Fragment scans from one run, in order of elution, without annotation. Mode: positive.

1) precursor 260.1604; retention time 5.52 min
132.0515 10
146.0497 9
147.0668 26
175.0644 100
176.0632 25
185.0352 9
186.0541 31
190.0719 9
201.0797 10
245.1060 10

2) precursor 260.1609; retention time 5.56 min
123.0896 6
146.0561 20
147.0668 26
159.0645 6
162.0484 6
174.0525 6
175.0614 40
176.0575 7
189.0798 9
260.1627 100

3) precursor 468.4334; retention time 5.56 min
102.0914 12
109.0996 8
166.1554 10
222.1488 13
311.2895 85
312.2931 32
328.3213 17
368.3505 100
369.3494 32
468.4366 33

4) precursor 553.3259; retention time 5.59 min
158.9931 9
203.0940 6
211.1279 65
289.1274 6
317.1282 6
357.1907 47
358.1881 8
407.2728 58
408.2786 19
553.3337 100

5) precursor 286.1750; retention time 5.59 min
146.0573 11
159.0603 6
175.0637 66
176.0649 13
186.0527 74
188.0672 18
200.0719 7
201.0705 8
202.0833 12
286.1778 100

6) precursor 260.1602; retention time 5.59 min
147.0694 5
172.0739 7
175.0605 60
176.0768 12
184.0739 7
188.0640 11
189.0766 9
203.0548 7
253.9358 5
260.1640 100

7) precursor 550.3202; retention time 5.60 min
158.9960 12
209.0845 11
211.1308 36
245.0360 16
264.0394 12
289.1156 18
305.1313 12
313.1337 34
357.1862 100
407.2768 64

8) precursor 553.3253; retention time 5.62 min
169.0420 18
187.0585 11
211.1309 53
263.0444 11
357.1874 81
358.1829 12
407.2684 38
408.2753 11
409.2884 12
553.3318 100

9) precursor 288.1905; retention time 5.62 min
146.0575 13
159.0667 11
174.0500 7
175.0618 42
176.0672 7
186.0530 46
187.0590 8
188.0688 8
286.1780 60
288.1941 100

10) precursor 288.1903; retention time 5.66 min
146.0617 9
147.0681 10
174.0527 12
175.0607 48
184.0753 13
186.0528 65
187.0532 15
188.0711 18
219.1759 7
286.1794 100

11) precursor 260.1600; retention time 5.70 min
112.1230 5
146.0574 9
147.0633 5
173.0787 5
175.0632 51
186.0612 8
188.0704 14
227.0880 7
242.1511 5
260.1610 100

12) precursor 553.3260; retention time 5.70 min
211.1298 85
212.1372 30
239.1633 21
357.1883 100
358.1886 43
383.2035 34
385.2156 67
407.2697 93
409.2886 61
553.3331 93

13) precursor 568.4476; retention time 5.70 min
102.0912 7
209.1122 8
222.0637 9
244.1090 7
311.2942 58
348.1835 7
368.3526 100
369.3534 21
394.3516 13
429.7726 7

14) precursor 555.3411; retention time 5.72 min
187.0583 23
211.1292 58
239.1572 17
357.1885 28
358.1859 19
407.2779 29
409.2893 43
410.2907 9
553.3398 36
555.3476 100

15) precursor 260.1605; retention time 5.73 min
133.0495 22
147.0750 9
172.0990 8
175.0630 100
186.0468 10
188.0681 16
189.0451 8
193.0360 8
202.1295 7
249.9396 9

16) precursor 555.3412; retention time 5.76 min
200.9983 7
211.1324 27
229.1416 8
357.1872 45
407.2698 12
409.2912 57
410.3024 10
411.2133 8
553.3293 14
555.3469 100

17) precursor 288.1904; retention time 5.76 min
146.0566 8
147.0670 10
175.0609 43
176.0638 10
186.0550 30
187.0543 7
188.0717 21
189.0657 7
286.1793 62
288.1943 100

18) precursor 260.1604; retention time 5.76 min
127.0100 18
133.0642 15
146.0574 42
147.0734 24
160.0669 20
175.0613 100
176.0641 24
188.0747 58
189.0728 38
201.1068 19

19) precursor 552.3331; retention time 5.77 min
153.1199 17
169.0439 21
172.1481 20
203.0212 27
211.1294 62
239.1601 26
333.1607 20
357.1921 59
358.1880 29
409.2860 100

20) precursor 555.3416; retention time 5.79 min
169.0450 8
187.0555 7
211.1299 29
239.1559 6
357.1863 41
358.1968 7
385.2171 25
409.2888 53
410.2998 12
555.3495 100

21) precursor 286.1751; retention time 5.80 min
145.0501 7
146.0562 13
147.0684 6
175.0615 61
186.0525 68
187.0548 19
188.0686 14
200.0687 14
202.0801 7
286.1787 100

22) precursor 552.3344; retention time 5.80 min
135.1183 18
153.1279 25
169.0433 40
181.1511 20
211.1289 87
239.1615 27
317.1259 19
357.1865 89
385.2209 52
409.2892 100

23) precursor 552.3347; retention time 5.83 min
187.0547 21
199.1682 18
211.1333 52
221.0332 15
245.1116 15
263.0394 17
357.1866 84
385.2237 17
409.2921 100
461.2780 14

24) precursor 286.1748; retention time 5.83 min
115.0509 10
146.0592 32
147.0695 36
158.0573 12
159.0712 20
175.0625 94
186.0546 100
188.0724 33
198.0836 11
202.0834 22

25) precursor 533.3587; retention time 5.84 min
111.1080 9
135.1125 10
153.1268 100
154.1285 8
163.1468 69
171.1373 37
172.1410 12
181.1574 75
182.1619 10
199.1649 40

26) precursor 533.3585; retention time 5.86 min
107.0853 9
111.0801 9
135.1119 22
153.1254 67
163.1483 100
164.1498 11
171.1375 76
181.1553 66
199.1680 45
200.1759 12

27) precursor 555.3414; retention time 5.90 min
169.0441 8
187.0612 12
211.1329 22
239.1573 11
357.1938 29
358.1864 11
385.2199 21
409.2897 94
410.3009 8
555.3479 100

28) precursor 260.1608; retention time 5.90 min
146.0641 11
147.0675 16
168.1751 5
175.0624 29
186.0521 12
188.0687 12
202.0712 5
203.1278 6
217.0583 7
260.1646 100

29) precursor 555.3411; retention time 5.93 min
211.1328 60
212.1285 20
221.1060 17
239.1633 17
357.1863 89
358.1788 16
385.2134 21
409.2952 100
410.2998 22
537.3568 19

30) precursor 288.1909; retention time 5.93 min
146.0632 15
147.0651 14
159.0688 14
175.0613 31
176.0729 13
186.0543 46
187.0549 9
188.0665 19
202.0833 8
286.1824 100

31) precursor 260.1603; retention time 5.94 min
144.0771 9
146.0578 14
147.0618 10
175.0639 100
176.0605 26
186.0515 9
200.1232 9
201.0801 9
244.1742 12
258.1387 9

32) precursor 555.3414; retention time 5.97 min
186.0080 9
187.0554 12
211.1263 17
239.1621 9
357.1919 28
385.2135 14
409.2884 21
410.2897 10
538.3563 11
555.3489 100

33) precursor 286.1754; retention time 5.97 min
134.0000 12
146.0597 49
159.0652 17
175.0616 100
176.0636 16
186.0542 67
188.0749 41
200.0690 13
201.0711 17
202.0800 17

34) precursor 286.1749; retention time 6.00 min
146.0624 11
147.0668 24
162.0571 13
174.0540 13
175.0612 78
186.0527 100
187.0583 10
188.0702 22
189.0681 27
200.9444 11

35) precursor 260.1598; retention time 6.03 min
105.0306 9
144.0841 9
147.0630 12
160.0746 6
175.0598 49
176.0618 8
186.0593 12
188.0662 19
258.1445 10
260.1633 100

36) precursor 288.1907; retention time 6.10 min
147.0727 12
175.0619 43
176.0617 18
186.0535 55
187.0526 20
188.0713 22
189.0718 20
200.0661 17
202.0925 15
286.1806 100

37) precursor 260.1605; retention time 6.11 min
133.0498 25
146.0654 22
147.0693 95
159.0688 25
170.9474 21
175.0626 100
186.0601 25
188.0724 60
194.1006 21
253.9873 24

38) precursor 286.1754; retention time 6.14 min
146.0654 13
147.0685 30
159.0731 15
175.0617 79
176.0674 20
186.0554 100
187.0557 48
188.0721 48
200.0728 38
236.1096 13

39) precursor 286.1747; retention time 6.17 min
146.0582 18
174.0542 13
175.0642 57
176.0692 10
186.0538 68
187.0557 8
188.0675 23
202.0888 10
214.0828 10
286.1779 100

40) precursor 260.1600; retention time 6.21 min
133.0646 17
147.0687 17
149.0075 19
159.0609 17
160.0754 22
175.0618 100
186.0536 34
188.0653 26
201.0802 23
258.1490 35

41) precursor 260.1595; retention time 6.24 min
147.0640 7
162.0523 7
175.0629 53
176.0687 9
186.0531 22
189.0629 8
201.0799 6
214.1196 6
258.1432 6
260.1617 100

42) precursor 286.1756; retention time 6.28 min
146.0694 9
159.0605 9
175.0600 82
176.0601 13
186.0542 100
187.0545 22
188.0725 66
189.0745 18
199.0962 10
200.0754 9

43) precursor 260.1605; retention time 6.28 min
133.0496 15
146.0575 13
147.0725 15
165.0813 19
175.0614 100
176.0601 28
186.0535 53
189.0715 15
200.1138 16
213.1040 12

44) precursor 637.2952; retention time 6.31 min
141.0703 8
147.1134 17
337.0208 100
338.0229 11
393.0840 47
469.1153 14
525.1776 46
581.2361 77
582.2443 30
637.3032 16

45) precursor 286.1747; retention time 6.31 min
147.0547 18
172.0820 29
174.0577 19
175.0650 98
186.0545 100
187.0510 25
188.0668 34
189.0772 31
190.0803 20
202.0812 25

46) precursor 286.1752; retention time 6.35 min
146.0570 21
162.0531 8
175.0625 75
176.0651 10
178.0697 7
186.0531 100
187.0637 10
188.0653 27
202.0836 27
283.8271 7

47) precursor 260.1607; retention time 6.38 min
118.0649 8
146.0546 9
147.0640 15
159.0640 17
175.0599 40
176.0633 20
186.0570 27
188.0650 10
258.1383 10
260.1643 100

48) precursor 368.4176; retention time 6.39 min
149.0928 79
211.0341 87
350.2447 100

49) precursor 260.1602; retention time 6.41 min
130.0672 11
146.0580 15
147.0625 19
159.0669 9
175.0634 100
176.0635 13
188.0752 11
213.0768 7
258.1595 8
260.1640 100

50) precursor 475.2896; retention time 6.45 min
203.0917 4
251.0478 76
252.0477 7
307.1068 100
308.1151 11
363.1725 45
364.1747 13
365.1556 6
419.2412 4
472.3936 5

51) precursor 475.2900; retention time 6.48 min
175.0129 7
251.0466 75
278.1862 7
307.1086 100
308.1159 27
362.1890 7
363.1695 78
364.1693 23
365.1711 15
419.2274 7

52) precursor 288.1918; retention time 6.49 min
146.0543 8
147.0632 17
175.0627 63
176.0658 17
186.0550 52
188.0696 17
200.0678 12
201.0742 11
202.0843 11
286.1807 100

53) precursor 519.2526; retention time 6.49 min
219.0725 9
243.1442 9
251.0394 10
307.1094 9
309.1202 11
363.1703 48
364.1825 8
516.3650 9
517.3788 11
519.2592 100

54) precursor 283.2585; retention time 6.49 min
69.0702 45
83.0810 71
174.0446 63
175.0605 100
176.0686 78
186.0555 76
188.0772 53
199.0602 51
226.0843 57
242.2505 55

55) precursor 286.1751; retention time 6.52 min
146.0625 12
147.0661 9
159.0586 8
174.0531 12
175.0599 51
186.0543 100
187.0609 19
188.0692 45
200.0702 13
201.0793 9

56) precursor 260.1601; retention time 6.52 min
147.0692 24
158.0489 8
159.0602 7
170.0479 8
175.0614 63
176.0658 11
188.0646 26
190.0803 5
258.1452 22
260.1634 100

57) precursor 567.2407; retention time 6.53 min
96.0847 6
212.0812 7
222.1964 7
247.2358 7
251.0388 6
294.0594 100
295.0600 23
296.0665 8
305.2430 5
343.0992 6

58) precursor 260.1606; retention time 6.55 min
132.0438 5
146.0598 9
147.0681 10
159.0600 11
175.0609 42
176.0678 5
188.0684 9
199.9713 6
244.1583 4
260.1622 100

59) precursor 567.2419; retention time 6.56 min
121.1035 12
125.0918 10
247.0753 9
265.2468 9
285.3002 10
294.0594 100
295.0675 8
319.1397 8
532.3538 9
567.2449 22

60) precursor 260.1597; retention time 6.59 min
105.0568 5
148.0732 5
153.0567 7
159.0683 9
172.0654 5
175.0615 65
188.0697 8
189.0725 11
258.1558 6
260.1637 100

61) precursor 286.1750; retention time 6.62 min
118.0647 10
146.0610 16
147.0644 9
174.0487 9
175.0605 58
186.0538 69
188.0678 29
200.0665 22
201.0778 15
286.1779 100

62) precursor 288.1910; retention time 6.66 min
93.0538 8
132.0440 6
175.0608 39
176.0639 9
186.0516 40
187.0597 10
188.0681 22
189.0773 5
286.1786 63
288.1937 100

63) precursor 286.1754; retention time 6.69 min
146.0613 9
174.0526 10
175.0596 39
176.0659 7
186.0520 63
187.0586 13
188.0713 17
189.0723 23
202.0826 9
286.1783 100

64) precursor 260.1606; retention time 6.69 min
119.0710 6
146.0604 7
147.0698 11
174.0562 6
175.0621 91
186.0507 11
188.0732 17
202.0748 6
258.1507 12
260.1632 100

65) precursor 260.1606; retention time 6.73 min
146.0610 13
147.0705 9
162.0566 6
172.0720 8
175.0596 52
186.0776 6
188.0645 9
202.0295 6
258.1480 7
260.1644 100

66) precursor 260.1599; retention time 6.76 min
146.0575 9
147.0669 13
171.0972 5
175.0612 44
176.0659 12
186.0550 20
188.0713 16
189.0767 10
258.1478 4
260.1620 100

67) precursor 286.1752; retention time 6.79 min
133.0496 9
146.0561 17
147.0629 12
159.0655 8
175.0624 99
176.0643 11
186.0532 68
188.0682 29
189.0715 11
286.1780 100

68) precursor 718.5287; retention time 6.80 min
121.1020 11
149.1317 8
177.1613 9
239.2431 8
260.1692 10
265.2426 7
575.4926 9
577.5123 100
578.5244 37
579.5247 14

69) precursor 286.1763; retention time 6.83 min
146.0620 10
159.0650 8
175.0604 52
176.0568 8
183.0666 8
186.0551 62
188.0691 26
189.0738 11
201.0707 10
286.1795 100

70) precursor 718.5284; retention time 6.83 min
123.1160 9
145.0962 9
239.2395 14
265.2505 22
282.2728 9
313.2762 10
339.2813 8
577.5201 100
578.5167 41
579.5367 12

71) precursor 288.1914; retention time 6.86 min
146.0583 22
147.0661 18
175.0621 79
176.0677 10
186.0556 59
187.0629 14
188.0717 28
189.0758 9
201.0807 10
286.1776 100

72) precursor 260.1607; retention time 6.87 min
117.0421 15
146.0596 31
147.0684 47
174.0564 21
175.0616 100
176.0687 20
186.0511 45
188.0689 51
189.0785 26
258.1494 36

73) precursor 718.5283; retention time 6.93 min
123.1139 7
239.2386 8
265.2546 11
282.2710 7
313.2722 7
339.2897 8
575.5159 10
577.5169 100
578.5222 59
579.5200 18

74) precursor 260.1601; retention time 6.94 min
96.0535 3
130.0666 3
146.0591 6
147.0663 12
147.1222 3
175.0608 32
176.0636 4
188.0646 4
258.1383 3
260.1624 100

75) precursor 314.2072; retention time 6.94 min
146.0573 14
169.0851 9
174.0555 19
175.0610 43
185.0870 10
188.0669 13
260.0591 13
271.7069 13
312.1917 12
314.2102 100

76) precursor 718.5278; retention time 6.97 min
109.1012 11
239.2362 12
265.2493 13
282.2746 6
308.2920 8
313.2698 8
575.4970 19
576.5017 7
577.5179 100
578.5208 40

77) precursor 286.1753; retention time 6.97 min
146.0610 9
147.0682 16
172.0764 7
175.0607 52
176.0651 8
186.0547 100
187.0539 12
188.0696 39
189.0804 5
202.0742 7

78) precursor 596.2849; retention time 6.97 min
146.0576 79
184.0656 89
251.1507 79
260.1702 68
261.1684 68
286.1848 68
288.1940 74
349.1125 71
390.3896 92
539.0537 100

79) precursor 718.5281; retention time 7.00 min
121.1028 8
149.1332 9
239.2375 12
265.2538 14
282.2823 11
339.2920 11
575.5035 35
576.5085 13
577.5197 100
578.5227 42

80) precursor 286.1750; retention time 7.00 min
146.0630 10
175.0623 59
176.0655 7
186.0544 53
187.0579 14
188.0718 19
189.0747 12
200.0708 8
202.0895 7
286.1793 100

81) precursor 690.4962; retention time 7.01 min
95.0848 9
97.0999 10
280.2639 10
381.3127 9
487.3048 10
549.4900 100
550.4885 26
551.5065 25
552.5035 14
686.4400 9

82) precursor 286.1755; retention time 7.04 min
159.0679 13
172.0751 10
174.0510 15
175.0609 96
186.0552 100
187.0594 11
188.0691 38
189.0759 13
198.0902 12
202.0878 15

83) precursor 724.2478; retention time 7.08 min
333.0246 11
399.0759 6
433.1166 6
667.1934 10
668.2156 8
669.2084 8
683.2300 100
684.2308 28
685.2289 45
686.2428 11

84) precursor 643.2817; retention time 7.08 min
275.1222 11
283.2482 14
288.1973 13
311.2643 9
329.2283 12
414.2695 9
541.3049 9
595.7759 11
626.5486 10
643.2825 100

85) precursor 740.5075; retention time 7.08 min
120.9635 43
164.0068 100
288.1959 15
428.2281 10
577.5333 21
597.4805 16
598.4836 12
599.4979 29
600.5306 11
697.4826 20

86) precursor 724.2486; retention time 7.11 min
241.1922 6
333.0348 7
359.0402 7
579.5229 7
667.2033 14
669.2014 9
683.2328 100
684.2368 34
685.2289 42
686.2293 17

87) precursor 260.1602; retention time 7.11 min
146.0606 3
158.0569 4
159.0698 10
175.0621 65
176.0649 9
186.0537 4
187.0955 4
188.0697 9
258.1499 3
260.1620 100

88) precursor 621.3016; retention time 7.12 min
187.1072 20
223.0473 100
271.2032 67
279.1157 42
280.1133 19
286.1773 17
453.1049 31
454.1175 22
509.1828 64
619.3908 18

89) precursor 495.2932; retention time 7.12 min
291.1114 8
307.1056 8
314.0929 7
493.2570 8
495.2982 100

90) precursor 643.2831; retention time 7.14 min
223.0526 13
223.1859 12
260.1696 10
283.2551 8
304.1751 9
328.3265 7
383.1682 7
640.4575 8
641.5192 10
643.2911 100

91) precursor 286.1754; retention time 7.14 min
146.0622 8
147.0665 10
174.0559 6
175.0605 52
176.0642 5
186.0537 56
188.0689 19
189.0729 6
202.0858 19
286.1794 100

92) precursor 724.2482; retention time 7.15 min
334.0354 6
369.0621 5
415.1126 6
579.5197 6
667.1992 13
669.1991 7
683.2317 100
684.2347 38
685.2305 35
686.2286 14

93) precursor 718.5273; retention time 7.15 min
239.2360 9
265.2473 15
280.2620 13
282.2779 11
311.2528 9
339.2910 14
575.5009 48
576.5045 16
577.5172 100
578.5186 44

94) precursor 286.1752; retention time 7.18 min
146.0625 13
147.0656 14
174.0546 11
175.0616 88
184.0643 11
186.0533 100
187.0559 13
188.0713 44
200.0719 16
202.0836 13

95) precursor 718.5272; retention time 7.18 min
109.1008 19
135.1162 12
239.2376 22
260.1621 11
265.2471 17
283.2807 11
575.4957 42
577.5196 100
578.5263 37
579.5325 13

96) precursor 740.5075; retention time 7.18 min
95.0833 23
120.9640 18
164.0070 100
177.1614 19
239.2440 19
415.2218 13
577.5048 26
597.4766 24
599.5059 27
740.5022 22

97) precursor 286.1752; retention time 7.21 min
146.0575 10
147.0663 13
174.0515 7
175.0615 60
186.0543 58
187.0578 10
188.0676 30
200.0759 7
202.0835 10
286.1785 100

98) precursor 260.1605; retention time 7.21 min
146.0630 8
147.0700 3
159.0651 9
175.0619 48
176.0633 5
186.0530 6
188.0689 12
189.0751 4
258.1404 6
260.1636 100

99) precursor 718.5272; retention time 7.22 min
135.1087 9
239.2324 14
265.2508 14
282.2728 9
313.2763 13
340.2823 8
575.5038 56
576.4994 22
577.5211 100
578.5219 43

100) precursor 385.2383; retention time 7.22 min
102.0107 21
118.9750 6
142.1248 3
160.9944 33
161.9920 4
162.9892 3
273.1201 100
274.1237 16
275.1107 12
385.2430 24

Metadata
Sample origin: Pseudomonas aeruginosa
MS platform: microTOF LC
Preparation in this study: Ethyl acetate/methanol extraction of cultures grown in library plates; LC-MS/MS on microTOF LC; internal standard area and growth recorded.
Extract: ethyl acetate/methanol
Genotype: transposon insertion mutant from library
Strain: PA14
Project: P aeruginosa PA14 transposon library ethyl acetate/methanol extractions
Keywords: proteomics
Accession: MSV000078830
